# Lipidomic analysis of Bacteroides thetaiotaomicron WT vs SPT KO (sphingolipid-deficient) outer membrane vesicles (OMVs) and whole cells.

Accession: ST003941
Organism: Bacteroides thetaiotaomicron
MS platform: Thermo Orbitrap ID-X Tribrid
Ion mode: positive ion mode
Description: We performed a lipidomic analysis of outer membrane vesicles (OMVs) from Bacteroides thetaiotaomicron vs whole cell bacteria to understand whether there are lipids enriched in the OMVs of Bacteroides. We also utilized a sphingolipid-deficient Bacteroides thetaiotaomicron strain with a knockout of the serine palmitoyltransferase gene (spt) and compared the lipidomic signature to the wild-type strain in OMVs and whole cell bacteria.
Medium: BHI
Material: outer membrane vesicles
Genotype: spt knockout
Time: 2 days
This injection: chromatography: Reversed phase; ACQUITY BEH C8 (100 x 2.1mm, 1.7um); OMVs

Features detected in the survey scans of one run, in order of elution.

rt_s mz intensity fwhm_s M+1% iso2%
227 433.046 5.1e4 4 - -
227 1068.486 2.5e5 2 51 -
227 543.260 2.1e5 2 62 -
227 626.484 1.8e5 2 32 -
227 483.220 1.2e5 2 - -
227 670.510 1.1e5 2 - -
227 294.204 7.7e4 2 - -
227 534.747 7.3e4 2 77 -
227 766.386 7.1e4 5 - -
228 478.265 3.9e5 3 25 -
228 254.211 2.7e5 2 16 -
228 276.196 1.9e5 4 27 -
228 296.220 1.2e5 2 - -
228 285.290 9.2e4 2 - -
228 324.274 6.0e4 2 - -
228 792.365 5.9e4 2 - -
228 316.285 2.6e5 2 - -
228 846.442 2.3e5 2 53 -
228 996.464 1.5e5 2 - -
228 387.047 9.8e4 4 - -
228 694.365 8.3e4 3 - -
228 435.235 7.5e4 3 - -
228 497.273 7.0e4 2 - -
228 328.228 5.9e4 2 - -
228 446.911 5.8e4 13 - -
228 521.164 5.6e4 3 - -
228 474.306 5.4e4 3 - -
228 516.209 3.8e5 4 31 -
228 596.437 3.1e5 2 38 -
228 310.235 3.1e5 2 28 -
228 289.289 2.9e5 6 - -
228 362.327 1.7e5 2 - -
228 422.348 1.6e5 2 - -
228 562.359 1.3e5 3 51 -
228 270.279 1.2e5 2 - -
228 385.050 1.1e5 4 - -
228 518.332 1.1e5 3 - -
228 684.490 9.7e4 2 - -
228 496.898 7.7e4 14 - -
228 600.426 7.4e4 2 - -
228 443.207 7.3e4 2 - -
228 271.274 6.6e4 2 - -
228 306.204 6.3e4 5 - -
228 484.856 5.8e4 5 - -
228 392.881 5.8e4 3 - -
228 504.838 5.4e4 4 - -
229 466.374 4.1e5 2 19 -
229 256.227 2.5e5 2 - -
229 744.453 2.5e5 2 38 -
229 700.427 2.0e5 2 36 -
229 388.342 1.8e5 3 26 -
229 628.184 1.6e5 2 - -
229 640.463 1.5e5 2 38 -
229 656.401 1.5e5 2 - -
229 630.442 1.2e5 4 40 -
229 650.411 1.2e5 3 59 -
229 278.209 9.4e4 2 - -
229 357.225 8.1e4 3 - -
229 924.443 8.0e4 2 - -
229 237.185 7.1e4 2 - -
229 359.243 6.1e4 4 - -
229 633.139 5.5e4 2 - -
229 478.839 5.0e4 4 - -
229 554.426 3.6e5 2 27 -
229 598.453 2.7e5 2 33 -
229 788.479 2.5e5 2 35 -
229 491.309 2.2e5 2 - -
229 642.479 1.7e5 2 - -
229 876.532 1.6e5 2 - -
229 542.390 1.5e5 4 29 -
229 513.824 1.5e5 2 - -
229 606.385 1.4e5 3 - -
229 686.505 1.1e5 2 - -
229 406.896 1.1e5 13 - -
229 694.437 9.9e4 2 - -
229 1154.523 8.2e4 2 - -
229 620.364 6.9e4 2 - -
229 738.464 6.4e4 2 - -
229 246.944 6.2e4 32 - -
229 482.333 5.5e4 3 - -
229 782.490 5.4e4 3 - -
229 319.079 5.3e4 2 - -
230 511.251 3.2e5 3 21 -
230 554.274 2.6e5 2 37 -
230 506.296 1.4e5 2 28 -
230 577.765 1.2e5 2 54 -
230 367.246 9.7e4 2 - -
230 230.248 3.6e5 2 - -
230 354.298 1.5e5 3 - -
230 322.235 1.1e5 3 - -
230 608.292 1.0e5 2 33 -
230 613.247 7.8e4 2 - -
230 301.285 2.1e5 2 25 -
230 240.232 1.3e5 2 - -
230 302.305 1.2e5 3 - -
230 415.139 8.9e4 2 - -
230 387.108 7.9e4 2 - -
230 550.268 6.7e4 3 - -
230 1082.502 5.3e4 2 - -
231 344.316 3.3e5 2 24 -
231 366.298 2.5e5 2 19 -
231 270.316 1.3e5 2 - -
231 343.209 9.8e4 2 - -
231 401.123 6.2e4 2 - -
231 290.209 5.4e4 2 - -
231 349.060 2.0e5 2 - -
231 338.267 1.2e5 2 - -
231 480.296 9.1e4 2 - -
231 780.402 7.4e4 2 - -
231 568.406 7.0e4 2 - -
231 309.206 6.4e4 2 - -
232 568.348 3.8e5 2 41 -
232 295.227 2.7e5 2 23 -
232 524.322 2.3e5 2 38 -
232 404.265 2.1e5 2 - -
232 270.279 1.3e5 2 - -
232 658.468 1.2e5 2 - -
232 455.166 1.1e5 6 - -
232 524.379 9.2e4 2 - -
232 620.784 6.2e4 2 100 -
232 357.239 5.3e4 2 - -
232 1010.481 5.1e4 2 - -
232 557.349 4.1e5 2 66 -
232 242.248 3.9e5 2 - -
232 447.283 2.9e5 2 62 -
232 646.444 2.4e5 2 43 -
232 696.445 2.3e5 2 42 -
232 325.212 1.7e5 2 - -
232 295.118 1.6e5 3 - -
232 341.232 1.6e5 2 - -
232 425.149 1.6e5 2 - -
232 425.270 1.4e5 2 54 -
232 277.216 1.3e5 2 - -
232 1052.636 1.2e5 2 53 -
232 332.280 1.0e5 2 - -
232 229.180 9.3e4 2 - -
232 415.228 9.2e4 3 - -
232 415.196 9.0e4 4 - -
232 460.783 8.1e4 1 - -
232 631.774 7.4e4 2 - -
232 380.301 6.6e4 2 - -
232 469.296 4.1e5 2 50 -
232 445.246 4.0e5 2 - -
232 331.130 3.7e5 2 - -
232 920.558 3.2e5 2 56 -
232 579.362 3.1e5 2 48 -
232 256.263 3.0e5 3 15 -
232 601.375 2.2e5 2 74 -
232 964.584 2.1e5 2 59 21
232 350.305 2.0e5 3 26 -
232 429.227 1.5e5 2 - -
232 623.388 1.3e5 2 62 -
232 1008.610 1.2e5 2 64 -
232 437.211 9.2e4 4 - -
232 552.411 8.8e4 2 - -
232 404.220 8.6e4 2 - -
232 818.424 8.5e4 2 - -
232 499.164 6.7e4 3 31 -
232 645.401 5.8e4 2 126 -
233 593.286 1.2e5 2 77 -
233 437.177 1.0e5 4 - -
233 258.279 8.1e4 2 - -
233 437.179 7.3e4 3 - -
233 469.241 5.4e4 3 - -
233 886.746 3.4e5 2 - -
233 447.915 2.7e5 2 - -
233 449.912 2.4e5 2 - -
233 880.754 2.4e5 2 17 -
233 508.385 1.9e5 2 25 -
233 888.743 1.8e5 2 16 45
233 438.876 1.6e5 2 - -
233 445.918 1.4e5 2 - -
233 342.300 1.3e5 2 - -
233 451.909 1.2e5 2 - -
233 468.844 1.1e5 2 - -
233 437.883 1.1e5 2 - -
233 361.154 9.7e4 2 - -
233 324.913 9.5e4 2 - -
233 432.868 9.2e4 2 - -
233 208.953 8.3e4 3 - -
233 867.075 7.4e4 2 56 98
233 622.416 6.6e4 2 - -
233 460.858 6.1e4 2 - -
233 578.390 6.1e4 2 - -
233 534.364 5.5e4 2 - -
233 878.758 5.4e4 2 - -
233 464.358 3.8e5 2 25 -
233 293.211 1.7e5 2 19 -
233 270.206 1.3e5 4 18 -
233 470.841 1.2e5 2 - -
233 374.363 1.0e5 3 - -
233 395.363 8.4e4 2 - -
233 514.841 6.1e4 2 - -
233 299.201 5.4e4 2 - -
234 376.306 2.8e5 2 27 -
234 241.216 7.0e4 2 - -
234 472.838 5.5e4 2 - -
234 534.291 1.3e5 2 27 -
234 539.247 1.2e5 2 30 -
235 365.290 3.4e5 2 19 -
235 338.267 1.1e5 4 19 -
235 688.484 8.2e4 4 44 -
235 300.326 5.4e4 3 - -
235 378.322 2.8e5 2 23 -
235 268.263 2.8e5 2 18 -
235 257.175 1.5e5 4 19 -
235 296.222 1.5e5 2 - -
235 636.305 1.4e5 2 73 -
235 267.195 9.7e4 8 - -
235 600.432 8.7e4 3 32 -
235 279.157 7.2e4 4 - -
235 287.201 5.5e4 2 - -
235 301.178 5.1e4 2 - -
235 238.217 5.0e4 6 - -
235 732.511 7.0e4 3 53 -
235 239.164 6.6e4 5 - -
235 321.110 5.7e4 2 - -
235 324.251 5.2e4 2 - -
236 391.165 2.3e5 2 - -
236 313.120 1.3e5 2 - -
236 414.228 6.7e4 2 - -
236 386.209 6.5e4 2 - -
236 510.308 2.9e5 2 25 -
236 465.286 1.3e5 2 24 -
236 443.183 8.8e4 2 - -
236 600.294 6.0e4 2 87 -
236 265.215 5.9e4 4 - -
236 531.237 5.2e4 2 - -
236 465.165 5.1e4 2 - -
237 336.251 9.5e4 2 - -
237 289.178 8.2e4 3 - -
237 423.258 8.1e4 2 - -
237 227.248 7.8e4 2 - -
237 497.236 7.5e4 3 26 -
237 308.220 6.4e4 2 - -
237 331.188 4.0e5 2 19 -
237 277.180 3.2e5 2 13 -
237 291.195 2.0e5 2 21 -
237 679.323 1.5e5 2 78 -
237 594.161 1.0e5 2 34 -
237 251.248 7.8e4 2 - -
237 415.188 5.3e4 2 - -
237 322.274 2.4e5 2 - -
237 367.246 1.2e5 3 - -
237 395.241 8.2e4 3 - -
237 344.316 5.7e4 2 - -
237 304.263 5.1e4 2 - -
238 344.256 2.7e5 2 25 -
238 492.281 1.2e5 3 - -
238 413.288 3.1e5 2 15 -
238 314.305 2.6e5 5 19 -
238 293.209 1.1e5 3 - -
238 341.094 8.8e4 2 - -
238 326.305 7.8e4 4 - -
238 454.852 7.6e4 6 - -
238 256.906 7.1e4 4 - -
238 760.505 6.7e4 2 - -
238 297.204 6.0e4 2 - -
238 672.453 5.2e4 2 - -
239 256.300 3.1e5 2 23 -
239 407.183 2.5e5 2 18 -
239 338.909 2.1e5 16 - -
239 400.879 1.9e5 14 - -
239 482.882 1.5e5 13 - -
239 352.925 1.3e5 32 - -
239 259.165 1.1e5 2 - -
239 284.295 1.1e5 2 - -
239 305.220 1.1e5 4 - -
239 488.228 1.0e5 2 - -
239 335.125 9.6e4 2 - -
239 288.922 9.3e4 7 - -
239 364.908 8.6e4 13 - -
239 643.312 8.5e4 2 - -
239 474.884 7.6e4 14 - -
239 441.298 6.7e4 13 - -
239 536.854 5.7e4 7 - -
239 286.238 5.6e4 2 - -
239 434.297 5.5e4 3 - -
239 279.232 5.3e4 6 - -
239 256.965 5.3e4 2 - -
239 269.211 5.1e4 3 - -
239 281.051 1.2e5 2 - -
239 440.237 8.0e4 1 - -
239 293.172 7.0e4 4 - -
239 418.255 6.5e4 2 - -
239 224.063 6.3e4 2 - -
239 241.038 6.3e4 2 - -
239 253.214 6.0e4 2 - -
239 255.053 5.8e4 2 - -
239 223.064 4.0e5 2 - -
239 297.082 1.9e5 2 - -
239 297.046 1.6e5 2 - -
239 405.159 1.4e5 2 - -
239 722.341 1.3e5 2 61 -
239 257.033 8.9e4 2 - -
239 299.062 7.4e4 2 - -
239 243.017 7.1e4 2 - -
239 271.048 6.3e4 2 - -
239 509.072 6.3e4 2 - -
239 313.077 5.5e4 2 - -
240 311.126 3.6e5 2 14 -
240 337.136 2.8e5 2 - -
240 355.368 2.7e5 2 32 -
240 373.097 2.6e5 2 17 -
240 339.373 2.5e5 3 22 -
240 387.113 1.8e5 2 - -
240 441.084 1.5e5 2 - -
240 271.190 1.4e5 5 19 -
240 593.247 1.4e5 2 - -
240 455.100 1.2e5 2 20 -
240 517.070 1.1e5 2 - -
240 310.235 8.7e4 2 - -
240 503.055 8.1e4 2 - -
240 545.043 7.2e4 2 - -
240 435.067 6.9e4 2 - -
240 559.059 6.3e4 2 - -
240 553.041 6.0e4 2 - -
240 288.253 5.7e4 2 - -
240 379.114 5.6e4 2 - -
240 323.120 5.4e4 2 - -
240 522.238 3.8e5 2 26 -
240 527.193 2.4e5 2 28 -
240 306.204 2.1e5 5 18 -
240 563.265 2.0e5 2 32 -
240 393.087 1.7e5 2 - -
240 317.211 1.2e5 3 - -
240 364.147 1.2e5 2 - -
240 376.306 1.2e5 4 - -
240 451.165 1.1e5 2 - -
240 466.176 1.1e5 2 - -
240 588.291 1.1e5 2 - -
240 318.240 6.5e4 4 - -
240 531.086 5.7e4 2 - -
240 523.087 5.2e4 2 - -
240 583.234 5.2e4 2 - -
240 746.526 5.1e4 4 - -
241 334.310 3.9e5 2 24 -
241 542.207 2.4e5 2 25 -
241 801.371 2.2e5 2 77 -
241 547.162 1.7e5 2 26 -
241 223.097 9.0e4 2 - -
241 339.251 5.9e4 2 - -
241 445.238 3.4e5 2 31 -
241 441.282 3.2e5 4 23 -
241 579.293 1.1e5 2 38 -
241 564.284 5.1e4 2 - -
241 397.201 2.9e5 2 25 50
241 205.086 1.5e5 3 - -
241 467.219 1.3e5 2 30 -
241 275.164 9.6e4 2 - -
241 431.421 9.1e4 2 - -
241 253.180 7.6e4 6 - -
241 238.253 6.8e4 2 - -
242 356.259 1.1e5 2 - -
242 334.278 8.8e4 2 - -
242 294.240 6.6e4 2 - -
242 423.332 6.2e4 3 - -
242 464.358 5.4e4 3 - -
242 658.473 5.2e4 4 - -
242 255.232 5.1e4 6 - -
242 272.258 5.0e4 2 - -
242 440.358 3.5e5 3 25 -
242 371.222 2.0e5 2 30 -
242 327.214 1.7e5 3 16 -
242 305.232 1.6e5 3 16 -
242 277.237 9.4e4 2 - -
242 322.259 8.5e4 3 - -
242 457.291 7.7e4 2 - -
242 765.360 7.6e4 2 78 -
242 268.263 6.1e4 4 - -
242 393.204 5.1e4 2 - -
243 321.263 1.8e5 2 17 -
243 507.297 1.7e5 2 27 -
243 349.259 1.3e5 3 26 -
243 244.227 8.8e4 2 - -
243 266.209 7.3e4 2 - -
243 338.290 6.5e4 2 - -
243 366.285 2.7e5 3 21 -
243 251.201 1.5e5 2 - -
243 844.389 1.1e5 3 120 -
243 424.304 8.7e4 2 - -
243 269.247 7.8e4 3 - -
243 457.258 7.2e4 2 - -
243 529.279 7.1e4 2 - -
243 404.337 5.9e4 2 - -
243 426.343 5.7e4 2 - -
243 259.190 5.4e4 2 - -
243 558.421 5.4e4 3 43 -
243 410.311 5.2e4 4 - -
243 423.236 1.4e5 2 21 -
243 301.216 1.2e5 2 - -
243 343.173 8.2e4 8 - -
243 309.242 7.2e4 3 - -
243 418.280 7.0e4 2 - -
243 514.395 6.7e4 2 - -
243 470.369 6.5e4 2 - -
243 382.316 5.8e4 3 - -
243 308.256 5.2e4 3 - -
243 323.198 5.2e4 2 - -
244 419.118 1.3e5 2 - -
